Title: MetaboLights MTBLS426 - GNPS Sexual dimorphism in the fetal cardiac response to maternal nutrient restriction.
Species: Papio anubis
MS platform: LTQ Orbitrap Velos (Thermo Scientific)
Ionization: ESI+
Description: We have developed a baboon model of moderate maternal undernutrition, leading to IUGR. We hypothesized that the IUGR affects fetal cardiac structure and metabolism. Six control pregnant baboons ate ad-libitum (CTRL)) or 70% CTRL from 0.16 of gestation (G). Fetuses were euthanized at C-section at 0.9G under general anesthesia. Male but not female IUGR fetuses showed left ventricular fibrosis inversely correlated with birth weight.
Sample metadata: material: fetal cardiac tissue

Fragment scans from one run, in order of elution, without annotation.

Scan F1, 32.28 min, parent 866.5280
848.6602 : 999
834.6751 : 114
830.6160 : 100
823.6746 : 69
808.6256 : 63
807.6524 : 528
725.6508 : 409
724.8336 : 94
683.7161 : 79
681.7679 : 125
634.5468 : 65
628.5842 : 82
627.5181 : 55
616.5732 : 87
609.5815 : 55
604.5873 : 69
580.9598 : 66
565.6052 : 74
553.5065 : 90
507.5392 : 107
493.5374 : 131
492.5543 : 90
491.5221 : 58
487.4290 : 93
486.5425 : 90
485.5004 : 62
481.5014 : 193
480.4745 : 128
479.4385 : 95
441.4286 : 195
440.4230 : 310
439.4756 : 162
396.3870 : 60
343.3424 : 98
342.3461 : 154
341.2996 : 198

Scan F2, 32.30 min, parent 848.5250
789.5007 : 37
665.5129 : 275
392.2921 : 243
341.3047 : 139
297.1331 : 46
294.3154 : 204
219.0874 : 36
185.0775 : 30
184.0732 : 999
173.0809 : 231
163.0752 : 58
155.0105 : 32
149.0596 : 35
129.0546 : 99
121.0648 : 69
107.0490 : 31
99.0439 : 30

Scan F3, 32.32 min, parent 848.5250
830.7144 : 716
816.7404 : 64
812.7613 : 60
789.6808 : 432
788.6721 : 66
730.6046 : 46
707.6263 : 203
702.6942 : 103
696.5530 : 43
688.6044 : 236
676.6807 : 63
675.6652 : 46
670.6688 : 71
665.6620 : 58
658.6707 : 71
653.6766 : 41
630.5873 : 115
616.5689 : 136
610.5746 : 52
580.4924 : 44
564.5162 : 63
563.5468 : 43
491.4017 : 37
477.4697 : 49
457.3437 : 109
439.4167 : 157
419.2897 : 39
402.2064 : 41
392.3724 : 999
390.2563 : 62
341.3667 : 218
305.2294 : 42
297.2202 : 65
294.3162 : 142
267.1971 : 44
184.0155 : 72

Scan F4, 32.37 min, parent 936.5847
928.2458 : 92
921.9064 : 159
920.8849 : 155
919.8828 : 393
918.6234 : 999
904.7644 : 272
902.6668 : 256
900.7831 : 101
899.0679 : 91
894.0450 : 128
886.7565 : 111
878.6694 : 129
877.6102 : 923
876.1004 : 88
871.0591 : 96
859.7213 : 109
858.9426 : 106
849.8967 : 84
795.8073 : 114
760.8109 : 177
753.7122 : 117
751.7815 : 427
718.8023 : 88
695.6044 : 87
672.9279 : 104
669.5762 : 91
653.5543 : 307
652.4821 : 461
599.5659 : 119
592.5228 : 96
578.4550 : 88
563.6723 : 131
513.5219 : 233
501.4396 : 90
467.5446 : 391
364.4077 : 109

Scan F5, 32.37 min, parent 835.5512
793.4615 : 123
777.4667 : 231
775.4525 : 34
748.4525 : 57
713.4946 : 55
695.4841 : 412
689.3776 : 120
677.4744 : 64
653.4742 : 999
635.4635 : 47
565.3862 : 182
184.0732 : 267
146.9818 : 85

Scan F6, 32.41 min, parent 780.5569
762.7003 : 461
761.8601 : 45
730.5034 : 39
721.5855 : 999
682.7029 : 62
657.6798 : 34
656.6616 : 59
639.6346 : 421
597.6065 : 168
514.4343 : 66
341.3005 : 42
184.0050 : 602

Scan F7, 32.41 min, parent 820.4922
761.4717 : 127
679.4897 : 75
637.4800 : 999
184.0732 : 940
173.0808 : 61
146.9818 : 76

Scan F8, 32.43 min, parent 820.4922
802.7047 : 183
788.7206 : 43
784.6584 : 35
777.5309 : 71
761.6030 : 999
679.6328 : 90
654.5967 : 63
637.6144 : 190
536.4620 : 32
364.3836 : 141
184.0163 : 64

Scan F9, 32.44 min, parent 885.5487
756.9698 : 56
682.0553 : 71
656.9715 : 61
652.0400 : 60
628.1331 : 62
625.5187 : 333
460.3293 : 66
427.2410 : 60
387.9573 : 58
383.0957 : 57
369.7507 : 58
356.0930 : 58
341.3045 : 869
341.2467 : 509
311.2331 : 68
285.2215 : 357
284.2079 : 70
267.2108 : 218
264.2208 : 53
257.2268 : 139
243.2098 : 132
239.9543 : 68
188.2137 : 61
184.0730 : 999
109.1365 : 58

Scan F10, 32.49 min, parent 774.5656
756.6044 : 999
715.5994 : 50
674.5627 : 118
634.6091 : 64
633.6257 : 68
534.4600 : 114
183.9718 : 182

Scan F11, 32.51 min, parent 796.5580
779.7399 : 52
778.6385 : 999
762.6921 : 33
760.6119 : 77
753.7390 : 38
738.6076 : 74
737.6045 : 631
736.7070 : 103
735.6614 : 31
708.5325 : 36
698.5651 : 73
696.6831 : 87
655.5830 : 721
637.6157 : 57
613.6835 : 61
611.6906 : 53
530.3649 : 36
512.1647 : 31
405.4415 : 31
184.0028 : 490

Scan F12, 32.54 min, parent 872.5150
855.8809 : 86
854.6833 : 544
840.7264 : 153
838.8122 : 55
836.6923 : 130
829.8497 : 68
822.7684 : 105
814.7440 : 96
813.7485 : 999
812.6221 : 146
785.5683 : 82
756.8223 : 53
754.7048 : 109
737.7498 : 69
731.7923 : 137
728.7258 : 58
726.7211 : 238
714.7170 : 89
712.6031 : 414
700.7251 : 114
699.7698 : 61
696.5704 : 71
689.7513 : 98
687.7947 : 114
660.6445 : 82
654.5419 : 94
652.7213 : 90
646.5096 : 65
640.5651 : 63
633.6539 : 56
588.5312 : 64
506.4850 : 59
481.4413 : 98
392.3989 : 222
390.4031 : 56
184.0789 : 106

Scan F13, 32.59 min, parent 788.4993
364.2610 : 126
266.2842 : 126
257.1899 : 54
184.0732 : 999

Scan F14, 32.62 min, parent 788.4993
770.6332 : 485
769.8763 : 44
756.5455 : 133
754.6949 : 206
752.6461 : 60
736.6266 : 148
734.5743 : 32
729.5829 : 137
718.6231 : 35
714.6780 : 43
647.5897 : 68
638.5449 : 31
616.5115 : 72
603.6584 : 185
602.5978 : 35
598.5721 : 72
580.5847 : 47
576.4604 : 32
548.3269 : 67
518.3578 : 69
407.2150 : 39
389.2578 : 61
364.2885 : 999
296.0983 : 57
284.2983 : 68
266.2335 : 157
255.1169 : 36
183.9884 : 571

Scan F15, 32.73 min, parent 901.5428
892.4898 : 36
884.6921 : 39
883.6651 : 344
869.7000 : 53
867.6995 : 47
851.1817 : 31
841.4142 : 92
811.7366 : 32
785.6941 : 31
697.6111 : 31
689.5984 : 35
641.6526 : 999
617.4480 : 51
602.7188 : 46
561.4066 : 40
543.4725 : 52
341.4208 : 46

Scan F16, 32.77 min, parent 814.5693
797.3239 : 37
796.6177 : 999
780.6924 : 113
778.6473 : 206
771.6205 : 39
755.7157 : 40
753.5635 : 52
714.5988 : 269
674.5800 : 97
673.6367 : 918
655.6319 : 219
629.7064 : 68
341.3503 : 73
184.0066 : 217

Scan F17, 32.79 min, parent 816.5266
798.6420 : 999
784.6710 : 31
782.6807 : 110
780.6386 : 241
773.5765 : 33
764.7059 : 31
758.6070 : 40
757.5542 : 94
755.7143 : 31
716.5320 : 323
676.5628 : 255
675.6255 : 410
674.7484 : 33
657.6500 : 147
639.6735 : 37
631.7279 : 50
548.3128 : 45
530.4335 : 51
425.3805 : 31
407.2743 : 48
392.3373 : 88
341.3717 : 33
325.2236 : 34
307.2435 : 46
184.0017 : 160

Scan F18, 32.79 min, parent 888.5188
829.4980 : 46
705.5107 : 82
629.4408 : 47
561.2964 : 50
560.2931 : 42
514.3568 : 32
477.4202 : 31
462.3228 : 48
461.3211 : 61
425.3261 : 416
395.3167 : 52
341.3047 : 359
317.0475 : 34
310.3115 : 97
184.0731 : 999
169.0995 : 35
164.0081 : 40
159.0648 : 77
155.0108 : 44
145.1011 : 33
142.0261 : 60
131.0855 : 39
129.0691 : 32
109.1009 : 35
105.0703 : 37
95.0854 : 55
91.0544 : 37

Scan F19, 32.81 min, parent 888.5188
870.5654 : 999
856.6703 : 116
854.7389 : 109
852.7370 : 142
829.6408 : 286
828.6651 : 143
770.6160 : 146
747.6410 : 628
724.5645 : 157
722.5506 : 148
712.5944 : 91
703.6091 : 117
698.5413 : 150
680.5441 : 337
668.5321 : 402
656.5665 : 134
655.4973 : 82
650.5199 : 187
643.6252 : 185
637.6669 : 109
629.5198 : 141
628.5862 : 113
606.4838 : 96
604.5485 : 239
599.6034 : 151
588.5038 : 111
571.4724 : 228
566.4641 : 85
557.5576 : 281
545.5006 : 563
505.5035 : 137
465.5369 : 104
463.4955 : 121
425.3685 : 530
423.3911 : 98
341.3751 : 736

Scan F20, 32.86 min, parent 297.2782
279.3197 : 999
269.3295 : 51
265.2587 : 44
262.1582 : 40
255.2899 : 136
251.0806 : 86
239.2210 : 125
237.2174 : 61
223.2663 : 41
219.1965 : 115
209.2073 : 113
201.1186 : 41
185.1610 : 116
169.1752 : 58
163.8375 : 43
155.1721 : 39
141.1392 : 41
139.1100 : 51

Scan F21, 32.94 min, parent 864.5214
846.6012 : 597
805.6011 : 39
723.5759 : 250
698.4738 : 38
670.3624 : 38
646.5745 : 56
640.5397 : 33
634.5162 : 37
632.5554 : 43
626.3968 : 191
614.5598 : 48
602.4445 : 93
591.4570 : 47
580.4434 : 171
563.4591 : 33
562.3957 : 140
533.5306 : 35
529.4481 : 113
515.5304 : 36
511.4147 : 37
505.4459 : 52
499.4231 : 47
491.4194 : 116
485.3761 : 416
479.4307 : 227
453.3749 : 160
449.4532 : 33
439.3771 : 999
395.3375 : 63
341.2822 : 520

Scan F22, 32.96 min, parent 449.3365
441.4199 : 82
439.8997 : 201
433.2725 : 67
432.3356 : 155
431.4403 : 999
421.4311 : 122
415.4374 : 65
414.5003 : 56
408.2603 : 190
407.2914 : 133
405.3980 : 72
404.4653 : 200
403.4977 : 283
395.4318 : 47
393.3653 : 123
392.3852 : 91
390.1523 : 73
389.2698 : 633
386.2934 : 68
379.2281 : 104
361.3625 : 70
353.3153 : 56
342.3427 : 175
333.2397 : 78
322.6606 : 34
321.0365 : 61
290.2125 : 65
285.1624 : 60
238.9931 : 45
202.1870 : 42
201.2000 : 79
197.1573 : 54
191.1333 : 81
179.1290 : 114
149.0576 : 48
137.0602 : 46

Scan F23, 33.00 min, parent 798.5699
780.6848 : 999
762.7390 : 59
739.6806 : 38
657.6611 : 154
407.3002 : 119
392.3566 : 61
389.3251 : 31
184.0218 : 81

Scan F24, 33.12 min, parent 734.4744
716.5751 : 999
706.5605 : 226
691.5680 : 35
690.6346 : 101
660.5392 : 38
654.6688 : 63
636.6307 : 189
634.4651 : 352
620.5675 : 56
593.6533 : 44
592.2981 : 34
580.6608 : 82
562.5331 : 52
549.4791 : 30
496.3835 : 73
494.2670 : 693
476.3380 : 301
470.3649 : 129
438.3394 : 31
400.2352 : 30
390.4346 : 34
345.2188 : 74
340.3206 : 46
322.1945 : 47
184.0041 : 938

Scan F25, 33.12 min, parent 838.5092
697.4988 : 137
679.4904 : 34
655.4890 : 204
341.3045 : 220
184.0731 : 999
146.9818 : 36
124.9997 : 64
95.0852 : 40

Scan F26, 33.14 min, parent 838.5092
820.6308 : 821
806.6255 : 53
802.6989 : 240
795.6052 : 243
794.6187 : 55
780.6808 : 66
779.6370 : 422
778.7591 : 75
777.5893 : 81
750.5634 : 33
740.4928 : 40
715.7186 : 68
700.5304 : 111
697.6015 : 999
679.6343 : 129
655.6359 : 43
653.6466 : 252
482.4739 : 64
464.4125 : 37
341.4078 : 103
184.0582 : 53

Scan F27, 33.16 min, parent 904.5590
887.9415 : 128
886.7230 : 999
872.7667 : 99
870.8008 : 160
854.6829 : 89
850.7192 : 89
845.7606 : 721
844.6946 : 141
819.0657 : 97
817.6124 : 209
804.6960 : 116
768.6870 : 101
756.8052 : 119
752.8491 : 122
740.6449 : 266
738.6611 : 608
719.7446 : 523
714.6870 : 380
701.6660 : 198
683.7367 : 117
672.7556 : 100
667.2790 : 104
666.4644 : 537
636.3583 : 87
628.6992 : 107
620.4866 : 871
605.7345 : 132
603.8086 : 132
601.6342 : 472
583.6178 : 95
573.6663 : 91
559.6841 : 349
547.5641 : 624
507.3745 : 114
392.4128 : 813
341.3876 : 384

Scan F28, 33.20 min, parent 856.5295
839.6133 : 77
838.6302 : 999
824.7152 : 80
822.5871 : 351
820.6405 : 354
813.6156 : 104
806.6219 : 55
804.6586 : 372
802.6752 : 142
797.7359 : 119
796.6649 : 86
795.7654 : 51
786.6868 : 293
750.6253 : 45
748.6164 : 44
733.6417 : 39
715.6207 : 548
708.6417 : 57
697.6992 : 357
682.5864 : 39
681.6857 : 157
679.5284 : 163
671.6434 : 55
668.6220 : 69
663.7343 : 116
639.6541 : 111
625.6069 : 51
609.6572 : 48
602.3725 : 47
599.6469 : 55
559.5556 : 64
479.5047 : 58
425.3641 : 58
341.3402 : 417
310.3691 : 68
183.9705 : 125

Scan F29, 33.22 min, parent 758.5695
740.5899 : 282
700.5276 : 100
699.5187 : 33
617.5836 : 63
518.3630 : 89
183.9726 : 999

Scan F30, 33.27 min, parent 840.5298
822.6318 : 999
808.6620 : 35
806.5860 : 57
804.5974 : 273
797.6676 : 91
781.6249 : 171
780.7049 : 52
779.6953 : 49
740.5681 : 186
717.5782 : 36
700.5223 : 82
699.5865 : 701
681.6647 : 108
655.6322 : 242
572.4168 : 63
495.5327 : 50
449.3361 : 33
431.3618 : 46
392.4603 : 50
183.9860 : 78

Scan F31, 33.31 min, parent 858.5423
841.7804 : 53
840.6840 : 999
826.8286 : 87
824.6537 : 309
822.8278 : 271
815.7022 : 72
808.6998 : 47
806.8043 : 134
804.8196 : 84
799.6325 : 74
797.6953 : 65
788.7310 : 150
771.6374 : 100
752.7130 : 61
740.7325 : 47
735.6744 : 37
717.6936 : 415
708.5978 : 51
702.7560 : 38
699.7428 : 193
686.7229 : 42
683.6470 : 63
681.7307 : 101
673.6285 : 105
665.6678 : 92
627.6187 : 54
592.0441 : 49
590.6016 : 50
585.7330 : 52
574.4719 : 69
573.6434 : 39
548.4935 : 40
395.3044 : 40
378.3603 : 37
310.3495 : 37
184.0996 : 135

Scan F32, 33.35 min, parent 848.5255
830.6478 : 525
816.6898 : 75
812.6300 : 104
798.7682 : 48
789.6951 : 93
780.7411 : 49
707.6383 : 253
688.6664 : 108
670.6218 : 44
663.5459 : 42
658.5544 : 51
641.6150 : 49
630.4310 : 125
616.5722 : 90
610.3773 : 62
604.5098 : 50
586.5926 : 67
580.3235 : 47
564.4794 : 92
562.5407 : 47
538.3137 : 47
493.4602 : 54
482.5073 : 41
479.5521 : 61
477.4940 : 48
457.3602 : 111
448.3304 : 41
439.3893 : 97
392.3372 : 999
390.1625 : 45
341.4030 : 270
297.1761 : 44
294.2917 : 125
278.2319 : 50
253.0570 : 58
225.1560 : 42

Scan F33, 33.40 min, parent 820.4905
761.4726 : 102
679.4904 : 79
637.4797 : 514
184.0732 : 999
173.0807 : 105
146.9816 : 54

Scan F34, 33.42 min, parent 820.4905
802.6981 : 487
788.7526 : 49
784.7166 : 69
777.5547 : 95
762.5535 : 31
761.5904 : 999
697.7296 : 57
679.6816 : 176
654.5934 : 104
637.7098 : 86
635.7394 : 45
536.5129 : 35
364.3119 : 380
184.0429 : 99

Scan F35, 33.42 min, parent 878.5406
731.3801 : 32
719.4814 : 40
695.4949 : 75
691.4484 : 49
481.3840 : 151
473.1411 : 34
341.3058 : 76
295.9364 : 35
214.8313 : 36
187.0808 : 33
185.0753 : 42
184.0731 : 999
151.1662 : 37
140.9786 : 33
117.0613 : 31
97.1019 : 38
95.0852 : 134

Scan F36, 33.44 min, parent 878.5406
860.6902 : 999
846.7322 : 121
842.6601 : 312
835.6455 : 385
828.6458 : 104
824.6794 : 183
820.6593 : 116
819.6624 : 519
818.6439 : 179
817.6444 : 106
806.7239 : 168
802.8521 : 89
791.5873 : 89
780.7795 : 138
776.6762 : 83
760.7089 : 97
755.7347 : 135
738.5880 : 84
737.6744 : 175
734.7339 : 108
720.5550 : 121
695.6445 : 82
693.7343 : 285
682.6434 : 101
675.7742 : 88
648.5873 : 142
640.6832 : 102
639.7250 : 96
618.6189 : 301
594.4774 : 170
577.6730 : 169
571.5516 : 162
519.5457 : 146
493.5289 : 82
481.4936 : 866
183.9488 : 126

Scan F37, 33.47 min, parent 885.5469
839.4815 : 49
625.5173 : 431
533.2659 : 35
484.9649 : 31
395.3150 : 88
359.2553 : 67
342.3079 : 90
341.3045 : 999
341.2471 : 736
323.2337 : 45
301.2147 : 37
285.2212 : 450
284.2070 : 63
283.2052 : 65
267.2109 : 310
265.1935 : 41
257.2262 : 107
243.2110 : 197
241.1947 : 62
215.9098 : 41
201.1624 : 49
199.1489 : 51
187.1477 : 54
184.0731 : 436
175.8215 : 37
173.1325 : 56
157.0995 : 38
136.8317 : 30

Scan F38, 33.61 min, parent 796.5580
779.4015 : 53
778.5773 : 999
764.6985 : 54
763.7031 : 52
762.6396 : 70
760.6407 : 71
737.5767 : 472
736.5864 : 41
698.5731 : 69
696.5449 : 61
655.6005 : 644
637.5942 : 55
613.6190 : 51
611.5902 : 50
556.3433 : 37
530.2753 : 47
527.3704 : 33
479.5637 : 30
390.3397 : 42
183.9516 : 570

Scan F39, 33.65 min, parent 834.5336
816.6971 : 162
800.5834 : 126
798.7452 : 62
782.7870 : 93
775.6960 : 59
764.7269 : 37
747.6661 : 119
736.8104 : 55
716.5447 : 46
693.6295 : 100
675.6379 : 48
649.6398 : 999
641.7280 : 32
365.2852 : 57
341.3227 : 131
309.2778 : 31

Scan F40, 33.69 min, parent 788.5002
770.6658 : 558
769.9675 : 74
756.5829 : 125
754.5696 : 153
752.5551 : 144
736.5211 : 173
734.6854 : 44
729.6053 : 166
718.7090 : 44
682.6370 : 37
647.6058 : 207
616.6166 : 34
603.6127 : 962
602.6697 : 121
601.6609 : 65
598.5546 : 34
548.3369 : 74
530.2130 : 45
518.5056 : 38
438.3092 : 35
425.3063 : 55
407.1920 : 107
394.0919 : 52
391.3671 : 64
389.3667 : 63
364.2777 : 608
358.2283 : 38
335.2879 : 52
315.2575 : 48
304.1407 : 44
296.1019 : 127
273.1785 : 30
266.2221 : 73
184.9527 : 47
184.0064 : 999
173.0097 : 34
